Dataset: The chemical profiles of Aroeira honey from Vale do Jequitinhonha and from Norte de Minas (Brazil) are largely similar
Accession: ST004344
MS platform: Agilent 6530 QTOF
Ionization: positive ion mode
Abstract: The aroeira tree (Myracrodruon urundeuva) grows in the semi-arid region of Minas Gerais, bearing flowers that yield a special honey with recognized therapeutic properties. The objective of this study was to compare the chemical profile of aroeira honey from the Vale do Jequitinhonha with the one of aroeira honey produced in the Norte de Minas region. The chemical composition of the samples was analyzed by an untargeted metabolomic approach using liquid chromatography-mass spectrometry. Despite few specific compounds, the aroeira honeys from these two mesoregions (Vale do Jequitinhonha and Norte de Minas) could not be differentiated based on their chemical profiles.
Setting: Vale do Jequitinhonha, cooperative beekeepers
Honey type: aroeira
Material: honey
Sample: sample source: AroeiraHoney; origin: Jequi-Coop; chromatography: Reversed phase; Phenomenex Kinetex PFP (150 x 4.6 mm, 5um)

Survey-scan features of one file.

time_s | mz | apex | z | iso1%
502 | 274.109 | 1.4e3 | - | -
502 | 227.082 | 1.3e3 | - | -
502 | 152.983 | 1.1e3 | - | -
502 | 154.974 | 1.0e3 | - | -
503 | 315.155 | 1.5e3 | - | -
503 | 304.130 | 3.3e3 | - | -
503 | 267.121 | 1.7e3 | - | -
503 | 134.941 | 1.2e3 | - | -
503 | 360.109 | 1.2e3 | - | -
503 | 156.078 | 1.1e3 | - | -
503 | 233.135 | 1.1e3 | - | -
503 | 313.178 | 1.0e3 | - | -
503 | 113.060 | 1.0e3 | - | -
504 | 112.954 | 1.3e3 | - | -
504 | 233.138 | 9.9e2 | - | -
504 | 551.232 | 9.5e2 | - | -
505 | 134.893 | 1.2e3 | - | -
505 | 355.189 | 1.1e3 | - | -
505 | 136.985 | 9.5e2 | - | -
505 | 321.124 | 3.3e3 | - | -
505 | 273.183 | 1.2e3 | - | -
505 | 150.113 | 1.2e3 | - | -
505 | 231.119 | 1.1e3 | - | -
506 | 393.299 | 1.8e3 | - | -
506 | 357.100 | 1.2e3 | - | -
506 | 199.087 | 9.5e2 | - | -
506 | 347.122 | 1.5e3 | - | -
506 | 349.097 | 1.2e3 | - | -
506 | 123.118 | 1.0e3 | - | -
507 | 283.173 | 2.1e3 | - | -
507 | 166.959 | 1.0e3 | - | -
507 | 190.123 | 3.7e3 | 1 | 23
507 | 499.144 | 3.1e3 | - | -
507 | 105.070 | 1.3e3 | - | -
507 | 463.173 | 1.3e3 | - | -
507 | 194.119 | 1.0e3 | - | -
507 | 289.094 | 9.7e2 | - | -
508 | 135.044 | 1.9e3 | - | -
508 | 105.033 | 1.3e3 | - | -
508 | 138.968 | 9.5e2 | - | -
